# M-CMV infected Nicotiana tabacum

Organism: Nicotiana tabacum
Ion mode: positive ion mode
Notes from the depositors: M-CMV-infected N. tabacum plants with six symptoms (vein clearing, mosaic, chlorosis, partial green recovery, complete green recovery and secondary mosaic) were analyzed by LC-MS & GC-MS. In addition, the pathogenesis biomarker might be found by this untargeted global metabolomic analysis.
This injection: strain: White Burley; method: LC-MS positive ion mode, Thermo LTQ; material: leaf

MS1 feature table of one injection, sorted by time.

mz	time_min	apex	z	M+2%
800.6	0.63	3.9e4	-	-
672.8	0.63	3.9e4	1	-
191.1	0.63	3.5e4	-	-
634.8	0.63	3.5e4	-	-
882.6	0.63	3.4e4	1	-
802.7	0.63	3.0e4	-	-
799.5	0.63	2.5e4	-	-
343.0	0.63	2.5e4	-	-
839.4	0.63	2.3e4	-	-
680.6	0.63	2.1e4	-	-
962.5	0.63	2.1e4	1	-
512.7	0.63	1.9e4	-	-
887.4	0.63	1.9e4	-	-
214.9	0.63	1.8e4	-	-
997.7	0.63	1.8e4	-	-
885.9	0.63	1.8e4	-	-
642.8	0.63	1.7e4	-	-
928.1	0.63	1.5e4	-	-
462.9	0.64	6.2e4	-	-
784.5	0.64	5.2e4	-	-
714.8	0.64	5.1e4	-	-
786.6	0.64	4.7e4	-	-
616.7	0.64	4.6e4	-	-
610.8	0.64	4.4e4	-	-
704.6	0.64	4.4e4	-	-
700.6	0.64	4.0e4	1	-
359.0	0.64	3.8e4	-	-
954.6	0.64	3.5e4	-	-
754.5	0.64	3.5e4	-	-
524.7	0.64	3.3e4	-	-
612.8	0.64	3.1e4	-	-
545.8	0.64	3.0e4	-	-
774.2	0.64	2.8e4	-	-
586.8	0.64	2.7e4	-	-
670.6	0.64	2.6e4	-	-
923.8	0.64	2.5e4	1	-
510.8	0.64	2.4e4	-	-
877.9	0.64	2.2e4	-	-
583.1	0.64	2.0e4	-	-
912.6	0.64	1.9e4	-	-
753.9	0.64	1.8e4	-	-
99.0	0.64	1.8e4	-	-
760.6	0.64	1.8e4	-	-
826.8	0.64	1.6e4	-	-
980.6	0.64	1.6e4	-	-
690.8	0.64	1.3e4	-	-
772.7	0.64	1.1e4	-	-
211.1	0.64	6.9e4	-	-
295.0	0.64	6.5e4	-	-
620.8	0.64	6.0e4	-	-
453.0	0.64	5.2e4	-	-
223.1	0.64	4.8e4	-	-
199.0	0.64	4.5e4	-	-
622.8	0.64	4.5e4	-	-
707.0	0.64	4.4e4	-	-
454.9	0.64	3.4e4	-	-
788.8	0.64	3.3e4	-	-
949.9	0.64	3.3e4	1	-
782.6	0.64	3.2e4	-	-
874.8	0.64	3.1e4	1	-
947.6	0.64	3.0e4	-	-
952.9	0.64	2.9e4	-	-
744.8	0.64	2.9e4	-	-
854.5	0.64	2.7e4	1	-
624.1	0.64	2.5e4	-	-
857.0	0.64	2.5e4	-	-
688.7	0.64	2.4e4	-	-
841.8	0.64	2.3e4	1	-
745.8	0.64	2.3e4	-	-
847.5	0.64	2.3e4	-	-
835.9	0.64	2.3e4	1	-
531.0	0.64	2.2e4	-	-
938.6	0.64	2.2e4	-	-
514.8	0.64	2.2e4	-	-
822.0	0.64	2.1e4	-	-
687.7	0.64	2.1e4	-	-
958.7	0.64	2.0e4	-	-
915.5	0.64	2.0e4	1	-
804.6	0.64	1.8e4	-	-
765.5	0.64	1.8e4	-	-
370.9	0.64	1.8e4	-	-
806.6	0.64	1.8e4	-	-
749.7	0.64	1.7e4	-	-
591.7	0.64	1.6e4	-	-
793.2	0.64	1.4e4	-	-
643.7	0.64	1.2e4	-	-
670.1	0.64	1.2e4	-	-
342.2	0.65	4.1e4	-	-
897.3	0.65	3.8e4	-	-
900.9	0.65	3.8e4	-	-
885.0	0.65	3.4e4	-	-
886.6	0.65	3.3e4	-	-
987.1	0.65	3.0e4	-	-
948.3	0.65	3.0e4	-	-
930.4	0.65	2.9e4	1	-
926.5	0.65	2.8e4	-	-
646.9	0.65	2.6e4	-	-
864.9	0.65	2.4e4	-	-
991.0	0.65	2.2e4	1	-
763.9	0.65	2.1e4	-	-
779.9	0.65	1.9e4	-	-
903.1	0.65	1.8e4	-	-
768.8	0.65	1.7e4	-	-
951.8	0.65	1.7e4	-	-
729.1	0.65	1.6e4	-	-
906.6	0.65	1.6e4	-	-
972.6	0.65	1.5e4	-	-
860.4	0.65	1.5e4	-	-
222.2	0.65	1.2e4	-	-
988.6	0.65	1.1e4	-	-
571.0	0.66	6.8e4	-	-
932.5	0.66	4.8e4	-	-
918.6	0.66	4.0e4	-	-
941.5	0.66	3.8e4	1	-
981.6	0.66	3.6e4	1	-
974.4	0.66	3.3e4	-	-
970.1	0.66	3.1e4	-	-
848.8	0.66	2.6e4	-	-
889.5	0.66	2.3e4	-	-
975.9	0.66	2.2e4	-	-
834.6	0.66	2.0e4	-	-
898.7	0.66	2.0e4	-	-
945.9	0.66	1.7e4	-	-
579.8	0.66	1.2e4	-	-
583.8	0.66	5.8e4	-	-
576.6	0.66	2.3e4	-	-
512.0	0.66	1.8e4	-	-
333.1	0.67	3.7e4	-	-
277.1	0.67	1.8e4	-	-
189.1	0.68	6.1e4	-	-
333.8	0.68	5.9e4	-	-
306.2	0.68	5.2e4	-	-
152.1	0.68	4.2e4	-	-
172.1	0.68	2.2e4	-	-
336.0	0.68	1.4e4	-	-
249.2	0.69	3.5e4	1	-
299.0	0.69	1.8e4	-	-
267.1	0.69	1.4e4	-	-
323.1	0.69	1.2e4	-	-
208.2	0.69	1.1e4	-	-
299.9	0.69	6.6e4	1	-
296.0	0.69	6.4e4	-	-
220.0	0.69	4.5e4	-	-
127.1	0.69	2.7e4	-	-
338.3	0.69	2.2e4	-	-
327.9	0.69	2.0e4	1	-
212.1	0.69	1.9e4	-	-
368.0	0.69	1.6e4	1	-
349.2	0.69	1.5e4	-	-
367.1	0.69	1.5e4	-	-
337.2	0.69	1.2e4	-	-
350.0	0.70	6.6e4	1	-
332.1	0.70	5.7e4	-	-
194.9	0.70	5.4e4	-	-
201.3	0.70	4.2e4	-	-
246.2	0.70	3.4e4	-	-
132.2	0.70	3.0e4	-	-
212.9	0.70	2.2e4	-	-
248.2	0.70	1.9e4	-	-
355.1	0.70	1.5e4	-	-
392.2	0.70	1.2e4	-	-
327.2	0.70	1.1e4	-	-
141.1	0.70	1.1e4	-	-
346.0	0.71	6.3e4	1	18
180.2	0.71	4.8e4	-	-
166.1	0.71	3.7e4	-	-
325.2	0.71	3.4e4	1	-
114.0	0.71	3.3e4	-	-
286.1	0.71	2.9e4	-	-
345.3	0.71	2.6e4	-	-
219.1	0.71	2.5e4	-	-
221.1	0.71	1.5e4	-	-
140.1	0.71	1.4e4	-	-
285.3	0.71	1.5e4	-	-
115.1	0.72	2.2e4	-	-
298.0	0.72	1.7e4	-	-
97.0	0.72	1.5e4	-	-
100.1	0.73	5.4e4	-	-
129.1	0.73	4.4e4	-	-
179.3	0.73	4.0e4	-	-
360.2	0.73	2.6e4	1	-
246.3	0.73	2.0e4	-	-
247.2	0.73	1.2e4	-	-
203.1	0.74	5.8e4	-	-
111.0	0.74	2.5e4	-	-
91.9	0.74	1.9e4	-	-
372.3	0.74	1.4e4	-	-
376.2	0.74	1.1e4	-	-
110.1	0.74	2.2e4	-	-
125.0	0.74	2.2e4	-	-
394.0	0.74	1.9e4	-	-
416.9	0.75	5.9e4	1	7
113.0	0.75	2.7e4	-	-
201.0	0.75	2.2e4	-	-
222.1	0.75	2.0e4	-	-
532.2	0.75	1.3e4	-	-
307.9	0.76	4.8e4	-	-
269.0	0.76	3.1e4	-	-
278.3	0.76	2.5e4	-	-
370.2	0.76	2.2e4	-	-
